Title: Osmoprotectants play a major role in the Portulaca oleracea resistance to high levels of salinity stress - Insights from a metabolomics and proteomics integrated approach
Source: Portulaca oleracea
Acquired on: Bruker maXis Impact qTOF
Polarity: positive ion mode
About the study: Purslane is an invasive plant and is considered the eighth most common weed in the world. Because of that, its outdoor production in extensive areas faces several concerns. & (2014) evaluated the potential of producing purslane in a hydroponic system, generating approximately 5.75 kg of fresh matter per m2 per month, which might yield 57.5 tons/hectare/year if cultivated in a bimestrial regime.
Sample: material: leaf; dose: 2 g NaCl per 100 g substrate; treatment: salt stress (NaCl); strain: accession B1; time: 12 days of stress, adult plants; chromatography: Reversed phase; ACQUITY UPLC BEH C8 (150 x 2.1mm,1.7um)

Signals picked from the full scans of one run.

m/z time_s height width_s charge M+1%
720.189 644 1.1e3 4 - -
780.553 644 9.4e2 12 - -
1013.724 644 7.8e2 3 - -
693.490 644 7.2e2 10 - -
300.894 645 1.2e3 39 - -
482.403 645 1.1e3 92 - -
300.927 645 7.5e2 4 - -
367.112 645 7.3e2 10 - -
905.830 646 9.2e2 4 - -
925.658 647 9.8e2 14 - -
339.342 647 9.7e2 5 - -
473.829 647 9.5e2 5 - -
797.576 647 9.6e2 23 - -
654.327 647 7.6e2 10 - -
778.560 648 8.0e2 5 - -
315.154 648 7.8e2 7 - -
752.035 648 8.5e2 8 - -
810.076 649 8.4e2 15 - -
681.490 649 1.3e3 8 - -
531.847 649 9.5e2 5 - -
854.632 650 7.4e2 5 - -
984.201 651 9.8e2 10 - -
664.458 651 9.1e2 5 - -
354.282 651 8.0e2 4 - -
797.239 651 7.8e2 3 - -
836.272 651 7.8e2 4 - -
874.965 652 8.8e2 4 - -
353.265 652 8.6e2 24 - -
781.055 652 1.3e3 17 - -
496.418 652 9.4e2 5 - -
913.658 652 8.3e2 8 - -
751.534 652 7.8e2 5 - -
839.096 653 1.2e3 17 - -
719.853 653 1.2e3 7 - -
896.638 653 1.0e3 45 - -
925.658 653 9.9e2 22 - -
817.257 654 1.1e3 6 - -
739.536 654 9.7e2 17 - -
894.313 654 8.3e2 5 - -
297.241 654 8.4e2 6 - -
797.576 655 8.8e2 10 - -
290.183 655 8.3e2 7 - -
858.694 655 7.2e2 4 - -
377.325 655 8.9e2 4 - -
720.187 656 1.2e3 12 - -
868.118 656 9.1e2 4 - -
430.912 656 7.8e2 3 - -
739.871 656 1.0e3 12 - -
832.697 656 9.4e2 12 - -
722.512 656 8.2e2 7 - -
371.227 656 7.8e2 12 - -
1013.219 657 9.6e2 2 - -
388.252 657 9.5e2 20 - -
300.895 657 8.3e2 3 - -
752.032 657 7.6e2 9 - -
838.658 657 8.8e2 4 - -
853.626 658 1.2e3 16 - -
751.532 658 8.5e2 5 - -
368.424 658 7.3e2 5 - -
758.880 659 1.1e3 33 - -
954.679 660 1.2e3 29 - -
837.654 660 1.1e3 14 - -
549.403 660 9.1e2 8 - -
777.895 660 9.0e2 10 - -
550.628 660 7.8e2 7 - -
699.594 660 7.7e2 7 - -
810.075 660 8.1e2 9 - -
523.861 661 8.2e2 12 - -
341.304 661 8.2e2 4 - -
897.139 662 7.3e2 5 - -
706.647 662 7.2e2 7 - -
356.908 662 1.2e3 110 - -
809.574 662 9.3e2 8 - -
719.855 662 8.6e2 6 - -
300.928 663 7.3e2 5 - -
1013.222 663 8.8e2 5 - -
473.827 664 8.8e2 9 - -
486.304 664 1.3e3 23 - -
894.311 664 7.8e2 6 - -
926.158 665 8.5e2 20 - -
489.806 665 7.8e2 2 - -
809.575 666 9.1e2 15 2 88
438.378 666 8.4e2 5 - -
664.462 667 1.1e3 13 - -
874.964 667 7.2e2 7 - -
722.512 668 9.6e2 2 - -
362.864 668 8.5e2 4 - -
751.534 668 8.2e2 11 - -
816.923 669 1.3e3 32 - -
855.619 669 1.2e3 15 - -
739.868 669 9.6e2 4 - -
388.251 669 8.9e2 6 - -
367.114 669 8.4e2 4 - -
700.505 669 7.6e2 3 - -
344.227 670 1.1e3 65 - -
424.894 670 8.8e2 14 - -
461.360 670 8.1e2 18 - -
836.271 670 7.3e2 5 - -
797.240 671 8.6e2 6 - -
550.626 671 9.9e2 9 - -
